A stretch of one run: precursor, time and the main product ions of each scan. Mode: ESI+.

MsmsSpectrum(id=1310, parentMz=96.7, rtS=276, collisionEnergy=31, ions=[(55.2, 679), (67.2, 114), (69.2, 999), (79.1, 437), (97.0, 112)])

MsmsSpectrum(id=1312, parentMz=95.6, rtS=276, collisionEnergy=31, ions=[(67.2, 999), (68.3, 202), (95.4, 257)])

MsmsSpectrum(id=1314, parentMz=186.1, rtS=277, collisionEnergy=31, ions=[(85.1, 32), (95.1, 22), (104.0, 20), (109.0, 35), (110.1, 884), (111.2, 95), (112.1, 27), (116.3, 23), (119.9, 21), (123.2, 144), (125.1, 53), (126.1, 139), (127.2, 51), (128.1, 22), (129.2, 24), (138.1, 43), (139.1, 167), (140.1, 134), (141.1, 69), (142.1, 56), (143.1, 90), (144.1, 21), (149.2, 180), (150.4, 33), (151.1, 87), (153.1, 144), (154.0, 165), (155.1, 24), (156.2, 35), (157.2, 222), (158.1, 84), (159.1, 61), (167.1, 999), (168.2, 563), (169.1, 655), (170.1, 119)])

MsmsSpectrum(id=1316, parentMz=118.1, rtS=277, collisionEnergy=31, ions=[(72.1, 999), (100.1, 13)])

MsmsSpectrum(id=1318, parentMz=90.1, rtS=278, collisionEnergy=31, ions=[(57.1, 61), (58.1, 19), (59.3, 25), (61.0, 213), (61.9, 744), (69.2, 11), (72.1, 999), (73.2, 52), (90.1, 26)])

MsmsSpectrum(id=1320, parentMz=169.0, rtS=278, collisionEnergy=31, ions=[(95.2, 11), (99.2, 10), (107.1, 35), (109.2, 40), (113.0, 10), (122.2, 12), (123.2, 102), (124.2, 11), (125.2, 25), (126.2, 12), (133.2, 12), (135.0, 24), (136.1, 66), (137.0, 999), (140.1, 28), (141.2, 216), (150.1, 659), (151.2, 813), (152.1, 28), (155.0, 28)])

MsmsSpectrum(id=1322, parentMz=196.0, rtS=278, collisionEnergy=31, ions=[(89.1, 14), (133.1, 13), (135.1, 13), (137.2, 13), (139.2, 12), (149.1, 36), (150.0, 14), (151.0, 114), (152.1, 12), (153.0, 19), (154.1, 28), (159.2, 10), (163.9, 999), (167.1, 34), (168.1, 14), (177.1, 90), (178.1, 68), (179.1, 29), (181.6, 16)])

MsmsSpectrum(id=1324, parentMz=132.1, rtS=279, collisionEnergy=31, ions=[(86.2, 999)])

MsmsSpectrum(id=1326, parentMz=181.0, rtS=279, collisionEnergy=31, ions=[(132.3, 49), (133.2, 663), (134.1, 999), (135.1, 204), (139.2, 11), (149.0, 267), (152.1, 18), (153.1, 17), (161.0, 22), (162.1, 57), (163.1, 90), (164.1, 14)])

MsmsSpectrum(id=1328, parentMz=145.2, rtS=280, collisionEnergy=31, ions=[(84.3, 24), (85.1, 999), (86.2, 66), (88.2, 13), (98.1, 41), (99.1, 117), (100.1, 14), (101.0, 97), (102.1, 12), (103.1, 43), (113.1, 11), (116.2, 32), (117.1, 14), (126.1, 40), (127.1, 868), (128.1, 11)])

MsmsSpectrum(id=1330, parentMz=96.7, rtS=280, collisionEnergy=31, ions=[(55.1, 999), (67.3, 105), (69.0, 934), (79.1, 748), (96.9, 60)])

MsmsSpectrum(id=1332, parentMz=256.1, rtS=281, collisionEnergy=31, ions=[(239.1, 999)])

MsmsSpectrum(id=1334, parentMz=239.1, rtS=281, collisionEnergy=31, ions=[(133.2, 211), (134.2, 14), (135.2, 19), (147.1, 999), (148.1, 48), (163.2, 11), (165.1, 16), (175.1, 871), (176.2, 62), (179.1, 23), (188.1, 55), (193.2, 12), (206.1, 20), (221.1, 184), (222.1, 12)])

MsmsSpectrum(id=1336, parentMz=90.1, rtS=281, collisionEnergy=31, ions=[(58.3, 44), (59.3, 17), (60.7, 71), (61.9, 999), (72.1, 961), (73.2, 10), (90.1, 25)])

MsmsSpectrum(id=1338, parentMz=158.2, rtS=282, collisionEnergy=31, ions=[(57.2, 30), (74.1, 11), (102.1, 999), (103.2, 44), (116.1, 53), (139.1, 15), (140.1, 14), (158.2, 26)])

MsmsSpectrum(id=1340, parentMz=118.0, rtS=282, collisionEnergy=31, ions=[(72.1, 999), (100.2, 17)])

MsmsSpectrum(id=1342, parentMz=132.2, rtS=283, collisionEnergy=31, ions=[(86.1, 999)])

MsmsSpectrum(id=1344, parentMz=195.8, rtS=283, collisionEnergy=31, ions=[(89.2, 31), (91.2, 13), (109.3, 11), (121.2, 11), (123.1, 11), (125.2, 11), (133.1, 39), (134.1, 17), (135.2, 38), (136.0, 16), (137.1, 39), (138.2, 16), (139.1, 20), (149.1, 73), (150.2, 42), (151.0, 242), (152.3, 36), (153.2, 27), (154.1, 49), (159.2, 14), (163.2, 377), (164.0, 999), (165.1, 16), (167.1, 52), (168.2, 36), (177.1, 172), (178.1, 153), (179.1, 48), (181.2, 20), (181.9, 15)])

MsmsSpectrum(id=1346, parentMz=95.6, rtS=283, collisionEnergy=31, ions=[(62.8, 90), (67.1, 999), (68.2, 346), (77.0, 118)])

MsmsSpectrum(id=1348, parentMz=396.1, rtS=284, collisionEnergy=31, ions=[(124.0, 33), (153.1, 999), (166.1, 45), (212.0, 132), (228.2, 41), (261.2, 55), (262.3, 44), (264.7, 549), (265.8, 86), (273.2, 91), (295.3, 50), (312.3, 33), (321.0, 40), (324.8, 33), (332.9, 37), (335.5, 85), (338.2, 62), (340.2, 36), (349.0, 114), (350.1, 181), (351.0, 111), (351.9, 52), (353.2, 49), (354.3, 38), (363.0, 74), (364.0, 61), (365.1, 83), (367.1, 159), (368.1, 90), (369.0, 50), (375.0, 39), (377.1, 259), (378.1, 162), (379.1, 155), (386.5, 62), (396.4, 47)])

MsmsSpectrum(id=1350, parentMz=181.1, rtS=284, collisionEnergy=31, ions=[(116.2, 11), (120.9, 12), (132.2, 29), (133.2, 640), (134.1, 999), (135.1, 243), (136.1, 16), (149.0, 284), (152.1, 14), (153.0, 12), (161.1, 23), (162.0, 43), (163.1, 73), (164.1, 12)])

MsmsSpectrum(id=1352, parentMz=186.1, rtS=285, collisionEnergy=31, ions=[(83.2, 25), (93.2, 24), (107.3, 23), (110.2, 968), (111.1, 129), (114.0, 34), (121.1, 30), (123.3, 90), (125.2, 78), (126.1, 98), (127.1, 39), (129.1, 37), (130.2, 27), (138.3, 47), (139.3, 176), (140.2, 119), (141.1, 89), (142.1, 50), (143.1, 93), (144.1, 22), (145.1, 25), (149.2, 125), (150.1, 24), (151.1, 91), (153.1, 206), (154.1, 145), (155.0, 29), (156.1, 29), (157.1, 152), (158.1, 85), (159.2, 46), (167.1, 999), (168.3, 415), (169.0, 541), (170.1, 121), (172.1, 28)])

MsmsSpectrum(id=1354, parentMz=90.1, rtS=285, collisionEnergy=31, ions=[(57.1, 35), (58.0, 24), (60.3, 37), (61.4, 334), (62.1, 705), (72.1, 999), (73.1, 31), (76.1, 11), (90.2, 48)])

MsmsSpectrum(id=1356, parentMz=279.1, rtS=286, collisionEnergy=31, ions=[(201.1, 999), (202.1, 112), (204.9, 20), (219.1, 37), (279.1, 76)])

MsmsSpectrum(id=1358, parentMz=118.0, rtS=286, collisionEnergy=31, ions=[(72.1, 999), (85.1, 12), (100.1, 15)])

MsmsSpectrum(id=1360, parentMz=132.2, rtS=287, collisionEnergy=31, ions=[(86.3, 999)])

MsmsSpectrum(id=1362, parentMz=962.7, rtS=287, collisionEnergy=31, ions=[(547.3, 140), (548.2, 88), (564.5, 81), (722.4, 154), (723.3, 106), (749.6, 97), (752.2, 105), (760.2, 71), (778.6, 82), (806.4, 109), (824.0, 118), (825.7, 71), (829.2, 121), (831.5, 114), (835.0, 209), (842.1, 86), (845.2, 180), (848.1, 193), (855.1, 87), (859.6, 135), (862.3, 140), (866.5, 128), (873.1, 140), (874.3, 112), (895.9, 200), (916.6, 89), (928.7, 944), (930.1, 999), (933.1, 87), (934.3, 267), (943.5, 498), (944.4, 121), (945.3, 407), (946.1, 98), (947.0, 206), (949.7, 90)])

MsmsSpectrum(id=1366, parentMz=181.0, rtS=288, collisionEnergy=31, ions=[(132.2, 34), (133.2, 634), (134.1, 999), (135.1, 208), (138.2, 11), (149.1, 208), (152.2, 20), (153.1, 11), (161.0, 22), (162.0, 47), (163.1, 102)])

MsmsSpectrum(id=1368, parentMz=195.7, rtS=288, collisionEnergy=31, ions=[(81.2, 14), (89.0, 32), (91.1, 11), (97.0, 19), (105.1, 31), (107.1, 12), (109.1, 13), (111.1, 12), (121.2, 21), (133.1, 50), (134.1, 24), (135.1, 60), (136.2, 16), (137.2, 53), (138.4, 16), (139.2, 48), (149.0, 82), (150.2, 61), (151.0, 277), (152.1, 19), (153.1, 43), (154.1, 57), (159.1, 16), (161.2, 11), (163.0, 387), (164.0, 999), (165.0, 27), (166.0, 19), (167.1, 70), (168.2, 44), (175.0, 12), (177.1, 226), (178.1, 167), (179.0, 66), (180.3, 11), (181.4, 18)])

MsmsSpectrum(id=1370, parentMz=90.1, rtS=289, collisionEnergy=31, ions=[(57.3, 55), (58.2, 47), (60.9, 209), (62.0, 749), (72.1, 999), (73.2, 29), (74.2, 15), (90.1, 48)])

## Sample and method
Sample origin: Rattus norvegicus
MS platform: Thermo Q Exactive Orbitrap
Material: brain tissue
Method: positive mode, reversed phase C18-PFP
Sample: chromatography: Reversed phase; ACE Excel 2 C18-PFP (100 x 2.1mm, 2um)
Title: Cocaine administration and withdrawal
